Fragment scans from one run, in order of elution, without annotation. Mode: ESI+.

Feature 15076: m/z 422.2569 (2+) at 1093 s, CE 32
184.072: 999, 478.327: 743, 86.096: 631, 104.108: 385,
100.936: 350, 67.054: 310, 302.765: 305, 275.639: 303,
169.144: 285, 158.203: 260

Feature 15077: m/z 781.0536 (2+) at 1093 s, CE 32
146.982: 999, 597.485: 835, 721.479: 735, 575.503: 251,
598.488: 198, 722.479: 195, 576.507: 56, 465.236: 41

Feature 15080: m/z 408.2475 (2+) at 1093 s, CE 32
478.329: 999, 86.097: 448, 338.165: 438, 184.073: 349,
163.016: 188, 479.335: 184, 337.164: 154, 125.000: 146,
170.996: 114, 419.255: 113

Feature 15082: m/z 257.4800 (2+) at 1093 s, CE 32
210.972: 999, 180.962: 930, 196.956: 822, 202.886: 567,
125.026: 550, 218.882: 420, 194.978: 411, 217.884: 355,
224.989: 342, 219.880: 260

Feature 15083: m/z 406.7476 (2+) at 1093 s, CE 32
335.167: 999, 478.329: 905, 86.096: 355, 334.170: 277,
333.152: 179, 479.334: 165, 163.016: 158, 502.330: 150,
336.169: 126, 125.001: 96

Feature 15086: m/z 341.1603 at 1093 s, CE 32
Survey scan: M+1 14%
341.159: 999, 193.000: 554, 174.988: 345, 229.036: 334,
189.003: 298, 324.949: 283, 243.049: 254, 178.983: 235,
306.940: 216, 312.931: 191

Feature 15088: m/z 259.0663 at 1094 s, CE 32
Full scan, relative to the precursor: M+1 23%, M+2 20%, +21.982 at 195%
245.051: 999, 215.040: 955, 185.030: 323, 218.868: 197,
219.876: 169, 197.029: 138, 167.019: 108, 201.025: 94,
201.867: 81, 227.046: 76

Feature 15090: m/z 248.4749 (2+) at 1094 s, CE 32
227.451: 999, 159.066: 444, 188.022: 421, 236.458: 408,
220.446: 354, 289.919: 305, 227.952: 300, 146.974: 288,
234.029: 211, 147.991: 210

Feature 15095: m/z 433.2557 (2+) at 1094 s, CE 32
184.074: 999, 478.329: 873, 86.096: 661, 504.345: 380,
163.016: 256, 125.000: 219, 479.335: 163, 505.354: 102,
155.962: 100, 419.254: 98

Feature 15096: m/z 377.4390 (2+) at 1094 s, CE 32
349.408: 999, 349.905: 519, 340.405: 481, 296.953: 295,
278.942: 268, 358.411: 260, 356.412: 259, 328.395: 190,
316.959: 183, 260.933: 171

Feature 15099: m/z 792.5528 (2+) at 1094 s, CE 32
184.073: 999, 125.000: 58

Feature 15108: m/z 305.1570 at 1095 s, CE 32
305.158: 999, 220.884: 643, 218.868: 454, 202.873: 403,
219.875: 183, 290.963: 175, 201.866: 173, 67.935: 142,
203.879: 115, 234.899: 113

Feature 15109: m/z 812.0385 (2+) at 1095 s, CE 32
184.074: 999, 185.077: 330, 186.078: 235, 502.329: 175,
478.330: 162, 125.000: 104, 526.329: 85, 552.346: 81,
504.343: 60, 163.016: 47

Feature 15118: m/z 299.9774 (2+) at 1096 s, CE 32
213.904: 999, 216.892: 980, 200.897: 975, 141.091: 812,
211.132: 804, 199.889: 729, 214.914: 727, 198.881: 636,
268.959: 516, 286.935: 484

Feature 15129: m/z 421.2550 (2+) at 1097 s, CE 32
504.345: 999, 86.096: 628, 184.073: 619, 338.166: 540,
502.331: 324, 505.347: 231, 163.016: 228, 125.000: 227,
340.181: 178, 337.166: 174

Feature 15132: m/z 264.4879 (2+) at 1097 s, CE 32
227.451: 999, 234.459: 492, 236.457: 455, 227.952: 339,
220.444: 237, 146.974: 199, 243.462: 185, 289.916: 162,
234.960: 151, 236.958: 138

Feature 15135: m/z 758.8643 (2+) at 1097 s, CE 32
184.073: 999, 125.000: 55, 185.076: 41

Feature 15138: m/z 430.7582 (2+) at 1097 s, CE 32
504.348: 999, 358.172: 913, 311.295: 622, 165.091: 542,
86.096: 480, 478.325: 289, 357.171: 216, 302.798: 210,
79.558: 172, 223.739: 166

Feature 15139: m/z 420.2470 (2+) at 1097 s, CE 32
504.345: 999, 335.166: 840, 86.096: 525, 184.073: 460,
337.177: 377, 502.330: 357, 163.016: 219, 125.000: 198,
336.171: 187, 505.346: 167

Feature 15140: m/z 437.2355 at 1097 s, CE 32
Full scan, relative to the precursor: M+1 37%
437.235: 999, 203.880: 28, 86.096: 24, 110.014: 17,
67.935: 17, 393.320: 17

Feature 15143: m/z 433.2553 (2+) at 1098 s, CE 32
504.346: 999, 184.073: 614, 86.097: 570, 505.349: 212,
163.016: 203, 125.001: 187, 362.164: 185, 445.274: 119,
478.329: 108, 155.962: 94

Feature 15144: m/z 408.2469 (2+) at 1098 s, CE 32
478.328: 999, 86.096: 455, 338.165: 404, 184.073: 379,
479.334: 226, 163.015: 208, 337.167: 175, 125.000: 155,
189.006: 130, 502.324: 101

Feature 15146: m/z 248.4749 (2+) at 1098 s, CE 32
227.451: 999, 220.444: 678, 159.065: 551, 236.457: 466,
188.022: 438, 146.975: 432, 234.031: 405, 227.953: 331,
147.990: 319, 189.006: 269

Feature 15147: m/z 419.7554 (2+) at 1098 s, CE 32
335.167: 999, 504.345: 828, 86.096: 422, 502.329: 310,
334.169: 287, 337.182: 269, 163.015: 209, 336.174: 206,
505.351: 189, 333.153: 179

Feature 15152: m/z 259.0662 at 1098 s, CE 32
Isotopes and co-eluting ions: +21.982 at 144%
245.050: 999, 215.040: 973, 185.029: 335, 218.868: 212,
219.876: 188, 197.030: 141, 167.018: 104, 227.048: 87,
201.867: 82, 201.025: 71

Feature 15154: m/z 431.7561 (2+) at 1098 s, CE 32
165.091: 999, 504.345: 434, 359.166: 326, 86.096: 182,
166.096: 110, 505.348: 97, 358.170: 93, 163.016: 74,
184.074: 66, 526.326: 60

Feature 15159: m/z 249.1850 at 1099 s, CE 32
249.186: 999, 233.154: 87, 146.975: 46, 147.990: 40,
227.953: 39, 96.937: 38, 236.956: 29, 189.006: 19,
220.944: 18, 209.878: 16

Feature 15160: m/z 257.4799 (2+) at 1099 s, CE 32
210.971: 999, 180.961: 802, 196.955: 690, 202.887: 418,
125.026: 405, 194.978: 399, 217.879: 350, 218.882: 313,
224.987: 310, 140.068: 308

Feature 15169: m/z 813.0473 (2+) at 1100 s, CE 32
502.329: 999, 504.344: 669, 184.073: 285, 753.483: 230,
503.333: 214, 601.519: 197, 163.016: 152, 146.982: 149,
522.247: 144, 125.000: 132

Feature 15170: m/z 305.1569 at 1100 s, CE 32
305.158: 999, 220.884: 713, 218.868: 531, 202.873: 446,
290.963: 194, 219.875: 187, 201.866: 185, 67.935: 164,
203.880: 134, 234.899: 116

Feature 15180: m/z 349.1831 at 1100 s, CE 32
349.183: 999, 320.958: 89, 302.947: 56, 272.983: 52,
200.879: 44, 216.873: 40, 218.889: 37, 182.870: 11,
139.017: 11

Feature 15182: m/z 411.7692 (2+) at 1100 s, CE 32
319.194: 999, 504.347: 696, 345.211: 432, 86.096: 420,
337.205: 329, 184.074: 259, 478.329: 231, 163.016: 206,
321.206: 148, 320.199: 132

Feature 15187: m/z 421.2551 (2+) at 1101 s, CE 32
504.345: 999, 86.096: 962, 478.330: 921, 184.073: 897,
338.166: 432, 163.015: 369, 125.000: 318, 502.325: 214,
364.184: 199, 505.349: 172

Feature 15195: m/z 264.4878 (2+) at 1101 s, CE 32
227.452: 999, 236.457: 433, 234.460: 393, 227.952: 296,
220.444: 197, 146.975: 167, 243.465: 150, 236.957: 140,
289.917: 135, 234.960: 132

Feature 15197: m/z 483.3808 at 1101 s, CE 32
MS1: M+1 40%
453.370: 999, 455.924: 142, 452.363: 128

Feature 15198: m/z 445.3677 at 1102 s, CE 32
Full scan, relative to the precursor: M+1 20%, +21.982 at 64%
139.075: 999, 445.370: 870, 184.074: 728, 302.804: 606,
137.060: 546, 163.016: 485, 125.001: 468, 109.101: 443,
69.070: 413, 86.096: 412

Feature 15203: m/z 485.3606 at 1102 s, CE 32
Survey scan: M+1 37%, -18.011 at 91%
313.961: 999, 219.062: 669, 302.798: 653, 249.015: 400,
62.970: 377

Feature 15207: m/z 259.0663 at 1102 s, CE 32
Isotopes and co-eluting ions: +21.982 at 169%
215.040: 999, 245.051: 975, 185.029: 308, 197.030: 178,
218.868: 172, 219.876: 164, 167.019: 111, 201.025: 90,
201.867: 80, 67.935: 60

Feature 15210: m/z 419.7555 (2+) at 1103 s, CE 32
361.183: 999, 478.329: 994, 86.096: 524, 360.185: 291,
163.016: 261, 528.348: 197, 479.335: 196, 125.000: 180,
335.167: 175, 362.186: 168

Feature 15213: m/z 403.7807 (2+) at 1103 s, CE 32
329.233: 999, 478.329: 567, 330.234: 258, 86.097: 197,
184.074: 151, 479.333: 96, 302.782: 84, 125.000: 82,
163.015: 73, 419.258: 72

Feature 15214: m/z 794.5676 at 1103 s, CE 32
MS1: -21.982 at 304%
146.982: 999, 611.502: 429, 86.096: 391, 794.567: 257,
735.495: 251, 184.073: 231, 589.516: 143, 95.086: 105,
81.070: 88, 67.054: 60

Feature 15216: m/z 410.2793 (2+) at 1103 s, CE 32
184.074: 999, 385.761: 390, 385.262: 309, 293.152: 255,
384.759: 176, 86.096: 154, 294.159: 145, 394.765: 97,
300.160: 81, 401.773: 70

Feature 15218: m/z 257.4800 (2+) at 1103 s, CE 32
210.973: 999, 180.961: 774, 196.956: 718, 202.886: 517,
125.027: 413, 194.978: 409, 218.882: 346, 217.881: 345,
224.987: 297, 227.453: 296

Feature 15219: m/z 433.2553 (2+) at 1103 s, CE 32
184.074: 999, 478.329: 914, 86.096: 776, 506.362: 709,
163.016: 317, 125.000: 301, 479.333: 180, 507.365: 161,
419.252: 120, 155.961: 117

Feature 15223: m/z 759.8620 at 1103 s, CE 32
184.074: 999, 185.077: 146, 86.096: 110, 125.000: 76

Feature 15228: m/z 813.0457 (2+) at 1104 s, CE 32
528.345: 999, 478.329: 614, 184.074: 422, 529.349: 292,
601.519: 196, 479.333: 182, 502.330: 174, 163.016: 170,
125.000: 155, 496.233: 136

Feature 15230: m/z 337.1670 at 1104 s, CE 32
218.867: 999, 308.977: 971, 220.884: 943, 290.964: 908,
202.873: 867, 337.167: 667, 189.006: 521, 170.995: 265,
201.864: 262, 219.873: 252

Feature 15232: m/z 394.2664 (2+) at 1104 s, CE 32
184.074: 999, 384.765: 298, 86.096: 280, 327.213: 205,
385.263: 205, 386.798: 186, 349.404: 183, 377.799: 178,
256.003: 177, 385.755: 154

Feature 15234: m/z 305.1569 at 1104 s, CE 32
305.158: 999, 220.884: 707, 218.868: 539, 202.873: 469,
290.963: 211, 219.875: 209, 201.865: 193, 67.935: 174,
203.880: 143, 242.905: 111

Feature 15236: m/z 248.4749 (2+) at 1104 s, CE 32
227.452: 999, 188.022: 488, 159.065: 439, 236.458: 383,
227.954: 311, 234.032: 269, 220.446: 265, 146.974: 246,
289.920: 226, 189.007: 224

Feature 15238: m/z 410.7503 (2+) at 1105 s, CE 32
184.074: 999, 385.761: 408, 385.261: 246, 386.261: 172,
86.097: 159, 462.334: 141, 293.152: 138, 359.166: 126,
394.769: 109, 294.159: 99

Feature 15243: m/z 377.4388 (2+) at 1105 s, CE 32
349.409: 999, 349.910: 403, 340.402: 248, 358.414: 213,
340.902: 193, 356.418: 175, 328.402: 169, 296.954: 153,
278.944: 151, 348.911: 146

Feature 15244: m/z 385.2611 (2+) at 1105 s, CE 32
184.073: 999, 365.404: 329, 266.984: 249, 376.276: 246,
86.097: 192, 181.072: 182, 365.904: 165, 163.062: 160,
293.153: 154, 356.395: 147

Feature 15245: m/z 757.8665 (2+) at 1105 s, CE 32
184.073: 999, 146.982: 115, 698.482: 52, 125.000: 49,
574.489: 44

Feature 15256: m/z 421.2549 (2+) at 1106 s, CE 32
478.329: 999, 86.096: 608, 184.074: 588, 504.346: 234,
479.334: 234, 163.015: 222, 125.000: 218, 364.182: 198,
506.360: 148, 528.348: 118

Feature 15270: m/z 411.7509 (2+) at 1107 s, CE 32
478.329: 999, 184.074: 747, 86.096: 414, 332.176: 264,
386.262: 238, 462.334: 187, 479.333: 162, 125.000: 145,
350.186: 121, 314.168: 108

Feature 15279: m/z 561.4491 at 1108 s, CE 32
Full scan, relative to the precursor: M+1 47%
561.449: 999, 311.261: 5

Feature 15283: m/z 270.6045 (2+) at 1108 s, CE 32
200.898: 999, 228.941: 857, 214.910: 821, 216.886: 777,
256.002: 658, 218.892: 634, 198.881: 614, 199.888: 611,
217.894: 486, 224.951: 407

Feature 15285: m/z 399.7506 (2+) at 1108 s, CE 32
462.334: 999, 184.073: 738, 86.096: 475, 338.165: 364,
335.164: 203, 463.339: 183, 336.168: 182, 337.169: 175,
189.006: 114, 125.000: 94

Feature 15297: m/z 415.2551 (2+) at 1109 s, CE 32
492.344: 999, 338.165: 513, 86.096: 483, 184.074: 298,
493.345: 236, 163.016: 189, 125.000: 176, 337.169: 133,
189.005: 116, 502.330: 108

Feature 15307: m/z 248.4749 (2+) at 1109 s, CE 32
227.451: 999, 159.065: 360, 236.458: 360, 220.444: 348,
188.023: 318, 146.975: 293, 227.952: 275, 289.922: 189,
229.451: 146, 235.023: 123

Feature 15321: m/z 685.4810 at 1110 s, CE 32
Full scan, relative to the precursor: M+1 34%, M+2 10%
76.154: 999

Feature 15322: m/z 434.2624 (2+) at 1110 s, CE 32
504.345: 999, 184.074: 776, 86.097: 559, 364.182: 240,
163.016: 199, 125.000: 188, 505.344: 178, 528.344: 172,
189.006: 134, 445.271: 114

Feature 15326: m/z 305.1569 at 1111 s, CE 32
305.158: 999, 220.884: 712, 218.868: 499, 202.873: 426,
219.876: 194, 201.866: 191, 290.963: 183, 67.935: 165,
203.880: 151, 234.900: 116

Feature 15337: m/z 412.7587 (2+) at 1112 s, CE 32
184.074: 999, 464.350: 805, 86.096: 389, 104.107: 151,
465.353: 150, 362.164: 122, 71.086: 120, 125.000: 118,
360.168: 92, 85.101: 86

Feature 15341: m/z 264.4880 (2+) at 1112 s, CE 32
227.452: 999, 236.457: 460, 234.459: 447, 227.952: 295,
220.444: 222, 146.975: 168, 236.957: 162, 289.918: 151,
229.449: 139, 243.464: 139

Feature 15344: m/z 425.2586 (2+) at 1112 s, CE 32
184.074: 999, 488.348: 371, 86.096: 313, 365.194: 108,
345.212: 89, 489.354: 86, 124.999: 84, 104.107: 69,
362.164: 64, 504.346: 62

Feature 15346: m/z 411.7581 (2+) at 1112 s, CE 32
464.351: 999, 359.167: 893, 86.096: 409, 184.073: 335,
358.168: 316, 465.354: 188, 104.107: 167, 71.086: 160,
360.171: 132, 85.101: 112

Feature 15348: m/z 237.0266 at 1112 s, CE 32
108.959: 999, 223.064: 851, 106.944: 516, 71.049: 262,
191.023: 219, 209.033: 208, 150.990: 185, 222.954: 184,
148.972: 151, 207.068: 146

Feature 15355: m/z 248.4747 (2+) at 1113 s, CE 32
227.451: 999, 159.065: 428, 236.459: 416, 220.443: 391,
188.023: 352, 227.953: 284, 146.975: 258, 147.992: 233,
235.014: 185, 289.919: 174

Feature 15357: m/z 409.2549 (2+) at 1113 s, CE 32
478.329: 999, 340.181: 582, 86.096: 428, 479.334: 236,
184.074: 191, 163.016: 171, 125.000: 125, 504.342: 109,
419.258: 101, 190.003: 92

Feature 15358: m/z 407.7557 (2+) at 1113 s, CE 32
478.329: 999, 184.073: 974, 337.183: 780, 86.096: 501,
398.768: 347, 336.184: 287, 335.166: 229, 479.332: 202,
355.192: 195, 163.015: 187

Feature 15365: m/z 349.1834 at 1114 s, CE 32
349.183: 999, 320.961: 100, 302.946: 79, 218.891: 68,
200.879: 55, 272.983: 38, 216.875: 38, 302.814: 20,
338.972: 15

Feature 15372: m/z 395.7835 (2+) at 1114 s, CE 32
311.210: 999, 159.125: 715, 86.096: 394, 218.868: 384,
580.183: 299, 341.012: 278, 64.391: 268, 93.896: 259,
100.920: 254, 200.897: 254

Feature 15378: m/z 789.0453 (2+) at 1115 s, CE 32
504.345: 999, 478.329: 582, 505.348: 319, 479.333: 182,
577.520: 171, 163.016: 161, 184.074: 153, 125.000: 130,
496.234: 116, 497.233: 115

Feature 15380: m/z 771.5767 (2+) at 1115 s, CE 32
184.074: 999, 782.568: 186, 504.345: 182, 185.077: 108,
146.982: 106, 760.587: 103, 125.000: 80, 478.329: 79,
723.497: 73, 599.501: 68

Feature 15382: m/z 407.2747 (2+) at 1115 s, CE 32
478.329: 999, 337.183: 618, 86.096: 358, 336.186: 287,
184.073: 273, 335.168: 262, 355.193: 233, 163.016: 146,
125.000: 110, 419.262: 101

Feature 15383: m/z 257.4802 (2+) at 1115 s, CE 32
210.971: 999, 196.956: 740, 180.961: 739, 194.976: 461,
125.026: 406, 218.882: 356, 202.885: 335, 217.883: 323,
227.454: 310, 224.988: 299

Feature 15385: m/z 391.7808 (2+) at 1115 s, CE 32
323.242: 999, 478.326: 939, 341.255: 631, 149.023: 562,
86.097: 458, 282.936: 360, 300.947: 281, 488.298: 271,
376.926: 231, 305.234: 226

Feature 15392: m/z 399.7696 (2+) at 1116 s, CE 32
321.211: 999, 478.328: 954, 339.221: 686, 86.097: 375,
335.166: 288, 464.348: 240, 479.331: 155, 322.214: 144,
184.074: 142, 313.204: 128

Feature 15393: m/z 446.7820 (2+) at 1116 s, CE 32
478.330: 999, 86.096: 341, 504.352: 248, 340.185: 205,
479.332: 203, 339.185: 195, 163.016: 162, 189.005: 142,
125.001: 142, 185.011: 121

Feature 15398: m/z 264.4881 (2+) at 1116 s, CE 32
227.451: 999, 234.460: 487, 236.456: 460, 227.951: 384,
243.465: 223, 146.975: 208, 220.444: 195, 236.958: 147,
289.917: 146, 234.959: 143

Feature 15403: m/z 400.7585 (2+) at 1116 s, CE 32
464.350: 999, 184.073: 621, 86.096: 614, 321.211: 477,
479.328: 469, 322.214: 422, 311.293: 419, 339.223: 412,
340.228: 356, 478.329: 329

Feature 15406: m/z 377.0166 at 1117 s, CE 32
349.408: 999, 296.951: 391, 358.415: 295, 340.405: 294,
348.414: 264, 202.875: 240, 278.944: 235, 328.403: 212,
321.382: 184, 218.869: 170

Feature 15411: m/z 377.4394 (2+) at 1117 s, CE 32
349.408: 999, 349.907: 526, 340.403: 291, 358.411: 262,
296.950: 193, 356.415: 183, 328.399: 177, 321.377: 162,
340.903: 159, 331.400: 158

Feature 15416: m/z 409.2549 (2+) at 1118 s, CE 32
478.329: 999, 340.181: 511, 86.097: 339, 479.329: 206,
163.016: 132, 125.000: 116, 419.256: 98, 184.074: 98,
341.181: 75, 189.006: 70

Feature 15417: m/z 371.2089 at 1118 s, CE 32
304.942: 999, 189.006: 895, 339.183: 800, 322.952: 764,
202.873: 753, 185.011: 699, 170.996: 473, 199.027: 472,
174.990: 444, 310.932: 388

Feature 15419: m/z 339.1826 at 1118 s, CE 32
202.874: 999, 310.931: 888, 220.884: 770, 322.952: 764,
189.006: 707, 304.941: 706, 185.011: 596, 218.868: 554,
174.990: 433, 203.021: 426

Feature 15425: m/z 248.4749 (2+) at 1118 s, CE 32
227.451: 999, 188.022: 497, 236.458: 437, 159.065: 416,
146.976: 411, 227.954: 340, 220.445: 317, 147.991: 307,
289.920: 262, 234.032: 261

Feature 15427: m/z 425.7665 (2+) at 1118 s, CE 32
184.074: 999, 490.366: 528, 86.096: 302, 491.372: 115,
125.000: 114, 104.107: 109, 464.351: 83, 362.165: 82,
69.070: 78, 359.168: 73

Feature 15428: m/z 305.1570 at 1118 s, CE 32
305.158: 999, 220.884: 761, 218.868: 548, 202.873: 480,
219.875: 204, 201.866: 204, 290.963: 197, 67.935: 170,
203.880: 157, 234.900: 120

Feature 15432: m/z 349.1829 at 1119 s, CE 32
349.183: 999, 320.960: 90, 200.879: 73, 302.946: 64,
216.873: 53, 272.983: 49, 218.890: 47, 139.016: 22,
338.972: 10, 321.960: 9

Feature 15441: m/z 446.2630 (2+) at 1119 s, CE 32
506.361: 999, 184.073: 538, 86.096: 497, 507.365: 207,
163.016: 181, 125.000: 166, 155.961: 76, 189.004: 72,
550.329: 57, 170.995: 54

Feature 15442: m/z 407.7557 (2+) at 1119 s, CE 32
478.328: 999, 337.183: 534, 86.096: 367, 184.073: 269,
355.193: 261, 336.185: 255, 335.168: 195, 479.333: 190,
163.016: 130, 338.180: 111

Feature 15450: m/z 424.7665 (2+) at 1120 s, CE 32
359.167: 999, 490.366: 985, 86.096: 527, 184.073: 495,
358.170: 340, 491.369: 217, 281.653: 215, 104.107: 190,
69.070: 174, 83.085: 165

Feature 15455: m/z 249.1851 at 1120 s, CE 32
249.186: 999, 233.153: 84, 227.952: 54, 146.975: 43,
147.990: 40, 189.009: 30, 236.957: 28, 96.938: 25,
220.947: 22, 115.075: 20

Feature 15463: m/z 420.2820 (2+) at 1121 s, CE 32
184.074: 999, 411.776: 302, 86.096: 283, 504.343: 270,
410.779: 182, 337.182: 166, 236.238: 127, 125.000: 90,
335.170: 80, 411.279: 67

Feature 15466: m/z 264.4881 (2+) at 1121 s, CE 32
227.451: 999, 234.459: 474, 236.457: 442, 227.952: 307,
220.443: 266, 243.465: 210, 146.974: 197, 234.960: 180,
289.919: 155, 236.956: 145

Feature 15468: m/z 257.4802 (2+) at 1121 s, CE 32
210.972: 999, 180.961: 879, 196.957: 779, 202.887: 489,
194.978: 444, 217.884: 411, 125.027: 393, 224.988: 390,
218.882: 349, 140.068: 241

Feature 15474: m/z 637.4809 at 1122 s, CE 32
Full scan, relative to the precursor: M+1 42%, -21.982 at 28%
637.480: 999, 86.097: 30, 268.296: 27, 397.086: 27,
82.956: 26, 402.404: 25, 304.187: 24, 76.881: 23

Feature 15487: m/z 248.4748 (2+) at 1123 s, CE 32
227.451: 999, 220.444: 411, 188.024: 397, 146.975: 356,
227.953: 349, 159.067: 348, 236.458: 321, 289.919: 257,
229.452: 238, 234.030: 207

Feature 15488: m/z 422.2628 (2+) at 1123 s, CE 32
504.346: 999, 340.181: 562, 184.073: 539, 86.096: 487,
505.347: 241, 163.016: 209, 125.000: 157, 478.327: 146,
190.003: 115, 338.170: 101

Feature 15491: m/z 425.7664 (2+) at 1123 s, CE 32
184.073: 999, 490.365: 580, 86.096: 416, 343.194: 299,
344.197: 283, 365.195: 220, 507.366: 167, 491.362: 147,
124.999: 131, 506.356: 127

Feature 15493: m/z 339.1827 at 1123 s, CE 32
202.874: 999, 310.931: 947, 220.884: 908, 322.952: 821,
304.941: 655, 218.868: 551, 189.005: 501, 328.943: 374,
185.011: 290, 174.990: 263

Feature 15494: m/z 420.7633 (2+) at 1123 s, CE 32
184.074: 999, 504.345: 856, 337.182: 580, 86.096: 497,
336.184: 264, 355.195: 247, 335.166: 246, 411.778: 211,
163.016: 165, 478.334: 159

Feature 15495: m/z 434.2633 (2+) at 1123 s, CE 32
506.361: 999, 184.074: 528, 86.096: 475, 507.365: 216,
163.016: 190, 362.165: 166, 125.000: 157, 447.288: 97,
155.962: 71, 361.166: 68

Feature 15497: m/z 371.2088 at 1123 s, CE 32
322.952: 999, 304.942: 861, 202.874: 708, 310.934: 523,
189.005: 448, 339.183: 399, 185.011: 380, 218.867: 376,
220.883: 350, 203.023: 260

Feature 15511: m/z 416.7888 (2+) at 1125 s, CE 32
327.217: 999, 506.362: 616, 86.096: 233, 328.220: 197,
507.368: 116, 163.015: 101, 125.001: 84, 184.073: 60,
345.229: 47, 447.279: 46

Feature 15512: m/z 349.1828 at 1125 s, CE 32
349.183: 999, 320.959: 109, 302.946: 82, 200.878: 78,
218.890: 63, 216.873: 41, 272.981: 39, 139.013: 17,
248.746: 12, 235.109: 11

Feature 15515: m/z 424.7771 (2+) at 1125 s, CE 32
343.194: 999, 506.362: 500, 86.096: 185, 344.197: 138,
507.364: 117, 125.001: 81, 365.196: 69, 163.016: 58,
184.074: 53, 447.287: 49

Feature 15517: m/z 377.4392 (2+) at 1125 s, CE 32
349.408: 999, 349.907: 514, 340.402: 326, 358.414: 288,
340.902: 224, 356.416: 193, 316.960: 165, 278.943: 160,
321.375: 153, 358.910: 143

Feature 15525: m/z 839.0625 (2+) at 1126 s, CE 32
526.330: 999, 506.361: 663, 184.073: 441, 527.332: 217,
524.265: 169, 125.000: 150, 507.364: 134, 627.535: 123,
163.016: 97, 181.026: 92

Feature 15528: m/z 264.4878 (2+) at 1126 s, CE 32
227.452: 999, 234.460: 448, 236.457: 424, 227.952: 318,
220.444: 217, 146.975: 193, 243.465: 174, 236.956: 134,
234.960: 132, 289.918: 126

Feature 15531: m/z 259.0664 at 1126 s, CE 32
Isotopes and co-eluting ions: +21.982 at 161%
215.040: 999, 245.051: 978, 185.029: 336, 218.867: 215,
219.874: 176, 197.030: 148, 167.018: 112, 201.025: 71,
201.865: 70, 67.935: 66

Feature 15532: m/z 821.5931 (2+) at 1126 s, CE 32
184.074: 999, 185.077: 120, 146.982: 118, 125.000: 65,
833.587: 63, 832.583: 54, 650.522: 52, 809.586: 51,
649.518: 50, 526.331: 47

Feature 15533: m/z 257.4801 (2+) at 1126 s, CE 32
210.972: 999, 180.962: 800, 196.956: 764, 202.886: 390,
194.976: 363, 224.988: 330, 218.882: 318, 125.026: 294,
217.882: 259, 227.454: 227

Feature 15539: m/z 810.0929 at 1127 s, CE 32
184.073: 999, 86.096: 138, 146.982: 130, 125.000: 73,
626.520: 50

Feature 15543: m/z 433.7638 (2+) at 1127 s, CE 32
506.361: 999, 184.073: 528, 86.096: 409, 507.361: 208,
163.016: 174, 125.000: 138, 362.165: 125, 447.284: 118,
359.166: 107, 360.169: 87

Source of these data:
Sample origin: Homo sapiens
Instrument: Thermo Q Exactive HF-X Orbitrap
Material: NIST SRM 1950 blood plasma
Run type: standard
Sample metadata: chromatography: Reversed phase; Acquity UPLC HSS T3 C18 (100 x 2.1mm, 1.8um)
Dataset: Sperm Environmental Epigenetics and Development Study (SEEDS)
